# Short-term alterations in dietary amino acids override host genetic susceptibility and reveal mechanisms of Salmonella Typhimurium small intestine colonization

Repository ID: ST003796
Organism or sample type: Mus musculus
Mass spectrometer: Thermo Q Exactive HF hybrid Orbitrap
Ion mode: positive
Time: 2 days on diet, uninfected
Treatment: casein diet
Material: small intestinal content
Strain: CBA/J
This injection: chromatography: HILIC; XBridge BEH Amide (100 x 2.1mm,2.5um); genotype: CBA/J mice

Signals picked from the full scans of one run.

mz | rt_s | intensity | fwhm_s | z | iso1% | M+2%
480.2570 | 191 | 4.4e5 | 11 | - | - | -
873.4339 | 191 | 1.1e6 | 8 | - | - | -
483.2767 | 191 | 9.5e5 | 34 | - | - | -
114.7304 | 191 | 8.8e5 | 17 | - | - | -
128.0619 | 191 | 5.5e5 | 15 | - | - | -
145.1011 | 191 | 4.6e5 | 12 | - | - | -
782.4573 | 191 | 2.3e6 | 11 | 2 | 91 | -
774.9463 | 191 | 6.7e5 | 11 | - | - | -
1047.6047 | 191 | 6.7e5 | 12 | - | - | -
119.0854 | 191 | 5.6e5 | 17 | - | - | -
791.4717 | 192 | 5.1e5 | 4 | 2 | 57 | -
143.0855 | 192 | 4.1e5 | 16 | - | - | -
483.2866 | 192 | 4.0e5 | 14 | - | - | -
1030.5775 | 192 | 3.0e6 | 16 | - | - | -
536.3341 | 192 | 2.2e6 | 19 | - | - | -
114.6189 | 192 | 1.6e6 | 17 | - | - | -
1035.5940 | 192 | 1.1e6 | 14 | - | - | -
783.4598 | 192 | 1.0e6 | 11 | - | - | -
359.1461 | 192 | 9.1e5 | 16 | - | - | -
516.2804 | 192 | 9.0e5 | 4 | - | - | -
536.4583 | 192 | 8.2e5 | 19 | - | - | -
480.2979 | 192 | 4.6e5 | 5 | - | - | -
129.0697 | 192 | 4.5e5 | 10 | - | - | -
355.2629 | 192 | 4.3e5 | 18 | 1 | 33 | -
133.3290 | 192 | 2.6e6 | 21 | - | - | -
500.2839 | 192 | 1.9e6 | 19 | - | - | -
229.1182 | 192 | 1.8e6 | 4 | 1 | 13 | -
530.2194 | 192 | 8.9e5 | 19 | - | - | -
159.1168 | 192 | 6.9e5 | 6 | - | - | -
1039.5964 | 192 | 5.5e5 | 8 | - | - | -
530.2060 | 192 | 4.7e5 | 19 | - | - | -
91.0545 | 192 | 8.1e5 | 14 | - | - | -
337.2523 | 192 | 6.3e5 | 18 | - | - | -
118.1225 | 192 | 5.1e5 | 7 | - | - | -
497.3043 | 193 | 1.7e6 | 18 | - | - | -
537.3272 | 193 | 9.2e5 | 19 | 1 | 14 | -
516.3199 | 193 | 6.6e5 | 4 | - | - | -
105.0698 | 193 | 6.5e5 | 16 | - | - | -
534.3520 | 193 | 7.1e5 | 4 | - | - | -
516.3170 | 193 | 8.2e5 | 8 | - | - | -
394.1608 | 194 | 4.6e5 | 6 | - | - | -
116.0705 | 194 | 6.3e5 | 2 | - | - | -
233.1576 | 194 | 4.9e5 | 8 | - | - | -
74.0964 | 194 | 1.3e6 | 1 | - | - | -
533.2713 | 195 | 4.5e5 | 2 | - | - | -
74.0964 | 195 | 1.3e6 | 3 | - | - | -
478.2617 | 195 | 5.5e5 | 12 | - | - | -
1046.6012 | 195 | 8.7e5 | 14 | - | - | -
1027.5588 | 195 | 6.1e5 | 18 | - | - | -
515.2866 | 196 | 3.8e6 | 18 | - | - | -
362.2106 | 196 | 4.5e5 | 9 | - | - | -
496.2723 | 197 | 1.5e6 | 19 | - | - | -
114.0661 | 197 | 1.2e6 | 1 | - | - | -
760.4770 | 197 | 4.3e5 | 10 | 1 | 48 | -
137.0458 | 198 | 2.1e6 | 2 | - | - | -
547.3407 | 198 | 3.5e6 | 13 | 1 | 28 | -
246.1893 | 198 | 9.6e5 | 10 | - | - | -
530.3148 | 199 | 9.2e5 | 12 | - | - | -
313.1544 | 200 | 5.0e5 | 8 | 1 | 23 | -
321.1113 | 200 | 8.2e5 | 5 | 1 | 14 | -
74.0964 | 201 | 2.4e6 | 4 | - | - | -
116.0705 | 201 | 6.4e5 | 15 | - | - | -
115.0694 | 201 | 1.7e6 | 2 | - | - | -
203.1026 | 201 | 7.0e5 | 5 | 1 | 10 | -
480.2982 | 202 | 4.4e5 | 6 | - | - | -
268.1039 | 202 | 2.3e6 | 5 | - | - | -
102.1278 | 202 | 5.6e5 | 16 | - | - | -
458.2019 | 202 | 9.4e5 | 8 | - | - | -
471.2019 | 202 | 4.0e5 | 7 | 1 | 28 | -
407.2387 | 202 | 5.4e5 | 8 | - | - | -
629.3575 | 203 | 1.3e6 | 9 | 1 | 35 | -
378.2386 | 203 | 4.2e5 | 9 | 1 | 24 | -
512.2676 | 204 | 1.9e6 | 14 | - | - | -
533.3492 | 204 | 1.0e6 | 2 | - | - | -
480.2984 | 204 | 4.4e5 | 3 | - | - | -
115.0631 | 205 | 5.3e5 | 7 | - | - | -
441.3069 | 205 | 4.1e5 | 12 | - | - | -
74.0964 | 205 | 2.6e6 | 4 | - | - | -
115.0698 | 205 | 1.8e6 | 1 | - | - | -
318.1811 | 205 | 7.2e5 | 9 | - | - | -
74.0964 | 206 | 2.5e6 | 6 | - | - | -
513.2707 | 206 | 5.6e5 | 14 | - | - | -
415.2912 | 207 | 4.0e5 | 10 | 1 | 29 | -
449.2758 | 207 | 5.4e5 | 9 | 1 | 19 | -
480.2574 | 207 | 4.8e5 | 6 | - | - | -
115.0696 | 207 | 1.3e6 | 3 | - | - | -
366.1519 | 207 | 1.1e6 | 5 | 1 | 15 | -
480.2982 | 208 | 5.0e5 | 4 | - | - | -
342.2386 | 208 | 1.3e6 | 16 | - | - | -
482.2839 | 208 | 3.0e6 | 35 | - | - | -
166.0723 | 208 | 6.1e5 | 5 | - | - | -
138.0428 | 208 | 4.9e5 | 5 | - | - | -
482.2734 | 209 | 2.9e6 | 35 | - | - | -
253.0930 | 209 | 1.0e6 | 7 | - | - | -
769.3649 | 209 | 1.7e6 | 11 | - | - | -
533.3489 | 209 | 1.3e6 | 4 | 1 | 29 | -
768.3844 | 209 | 1.1e6 | 7 | 1 | 41 | -
302.1960 | 209 | 7.4e5 | 6 | 1 | 16 | -
392.1482 | 209 | 6.5e5 | 4 | 1 | 14 | -
771.3811 | 209 | 1.7e6 | 10 | - | - | -
120.0673 | 209 | 4.3e5 | 35 | - | - | -
770.3682 | 210 | 7.0e5 | 11 | - | - | -
772.3841 | 210 | 7.3e5 | 10 | - | - | -
330.2384 | 211 | 1.1e6 | 6 | 1 | 17 | -
261.0903 | 211 | 4.0e5 | 5 | - | - | -
533.3489 | 213 | 2.9e6 | 4 | - | - | -
279.1702 | 213 | 7.1e5 | 8 | 1 | 20 | -
142.0777 | 213 | 5.9e5 | 1 | - | - | -
143.0855 | 213 | 5.4e5 | 3 | - | - | -
533.2736 | 215 | 8.5e5 | 1 | - | - | -
516.3210 | 216 | 6.8e5 | 8 | - | - | -
128.0619 | 216 | 8.6e5 | 5 | - | - | -
126.0218 | 216 | 1.7e6 | 2 | - | - | -
516.3172 | 216 | 6.8e5 | 5 | - | - | -
126.0219 | 217 | 1.9e6 | 2 | - | - | -
533.2808 | 217 | 1.2e6 | 12 | 1 | 29 | -
538.3289 | 217 | 4.3e5 | 3 | - | - | -
174.1237 | 217 | 4.2e5 | 6 | - | - | -
133.1011 | 218 | 5.5e5 | 13 | - | - | -
680.4796 | 218 | 3.9e5 | 7 | - | - | -
533.3561 | 218 | 2.6e6 | 20 | - | - | -
229.1586 | 218 | 4.0e5 | 8 | - | - | -
1032.0909 | 218 | 2.1e6 | 20 | - | - | -
500.2839 | 218 | 2.7e6 | 20 | - | - | -
142.0777 | 218 | 9.5e5 | 8 | - | - | -
179.0855 | 218 | 6.5e5 | 14 | - | - | -
516.2806 | 218 | 5.8e5 | 10 | - | - | -
209.1324 | 219 | 3.4e6 | 18 | - | - | -
157.1012 | 219 | 1.6e6 | 8 | - | - | -
183.1168 | 219 | 1.4e6 | 5 | - | - | -
143.0855 | 219 | 1.3e6 | 15 | - | - | -
534.3090 | 219 | 1.2e6 | 3 | - | - | -
105.0698 | 219 | 1.1e6 | 18 | - | - | -
141.0698 | 219 | 9.3e5 | 13 | - | - | -
319.2418 | 219 | 9.3e5 | 4 | - | - | -
199.1481 | 219 | 1.3e6 | 18 | 1 | 24 | -
1033.0921 | 219 | 9.9e5 | 3 | - | - | -
145.1012 | 219 | 9.7e5 | 19 | - | - | -
516.2760 | 219 | 7.7e5 | 16 | - | - | -
533.2595 | 219 | 5.4e5 | 6 | - | - | -
173.1325 | 219 | 4.2e5 | 6 | - | - | -
534.3518 | 219 | 1.4e6 | 4 | - | - | -
533.3909 | 219 | 5.3e5 | 2 | - | - | -
197.1324 | 220 | 6.5e5 | 9 | - | - | -
211.1481 | 220 | 7.7e5 | 18 | - | - | -
1031.5259 | 220 | 4.8e5 | 7 | - | - | -
533.2944 | 220 | 2.4e6 | 19 | - | - | -
534.3522 | 220 | 1.6e6 | 2 | - | - | -
501.2875 | 220 | 1.1e6 | 7 | - | - | -
464.2736 | 220 | 1.1e6 | 19 | - | - | -
114.6202 | 220 | 9.1e5 | 14 | - | - | -
129.0740 | 220 | 4.3e5 | 25 | - | - | -
114.7317 | 220 | 4.2e5 | 11 | - | - | -
126.0219 | 221 | 2.0e6 | 2 | - | - | -
185.0960 | 221 | 4.8e5 | 8 | - | - | -
133.3308 | 222 | 3.2e6 | 2 | - | - | -
515.3156 | 222 | 1.2e6 | 23 | - | - | -
533.2742 | 222 | 8.7e5 | 3 | - | - | -
497.3042 | 222 | 4.7e5 | 3 | - | - | -
500.2945 | 222 | 2.8e6 | 21 | - | - | -
171.1168 | 222 | 9.4e5 | 20 | - | - | -
155.0855 | 222 | 9.3e5 | 17 | - | - | -
213.1637 | 222 | 7.3e5 | 16 | - | - | -
537.4700 | 222 | 5.8e5 | 21 | - | - | -
156.0933 | 222 | 5.8e5 | 2 | - | - | -
153.0698 | 222 | 4.6e5 | 7 | - | - | -
114.8418 | 222 | 4.2e5 | 6 | - | - | -
533.2877 | 222 | 1.9e6 | 3 | 1 | 42 | -
533.3764 | 222 | 1.2e6 | 3 | 1 | 29 | -
223.1480 | 222 | 4.8e5 | 5 | - | - | -
533.3626 | 223 | 1.5e6 | 4 | - | - | -
533.0942 | 223 | 6.1e5 | 20 | - | - | -
167.0855 | 223 | 4.0e5 | 19 | - | - | -
533.5503 | 223 | 5.9e5 | 21 | - | - | -
133.5814 | 223 | 1.1e6 | 19 | - | - | -
225.1637 | 223 | 6.5e5 | 5 | - | - | -
533.5567 | 223 | 5.5e5 | 10 | - | - | -
533.1013 | 223 | 5.3e5 | 10 | - | - | -
118.0649 | 223 | 4.8e5 | 4 | - | - | -
227.1793 | 223 | 4.7e5 | 17 | - | - | -
104.1070 | 224 | 1.5e6 | 1 | - | - | -
1042.6057 | 224 | 6.1e5 | 4 | - | - | -
114.6189 | 224 | 2.8e6 | 19 | - | - | -
91.0545 | 224 | 1.2e6 | 18 | - | - | -
131.0855 | 224 | 7.4e5 | 17 | - | - | -
181.1011 | 224 | 6.5e5 | 15 | - | - | -
183.1168 | 225 | 1.5e6 | 12 | - | - | -
228.1464 | 225 | 4.7e5 | 3 | - | - | -
559.3404 | 225 | 1.3e6 | 21 | 1 | 28 | -
680.4794 | 225 | 4.0e5 | 3 | - | - | -
533.2515 | 225 | 6.7e5 | 4 | - | - | -
533.3889 | 225 | 4.7e5 | 2 | - | - | -
157.1012 | 226 | 1.5e6 | 9 | - | - | -
533.3854 | 226 | 9.2e5 | 4 | - | - | -
126.0219 | 226 | 2.0e6 | 11 | - | - | -
133.5798 | 226 | 1.6e6 | 21 | - | - | -
1035.5938 | 226 | 1.5e6 | 17 | 1 | 29 | -
208.0638 | 226 | 1.1e6 | 19 | - | - | -
185.1325 | 226 | 9.9e5 | 17 | - | - | -
516.2771 | 226 | 7.6e5 | 10 | - | - | -
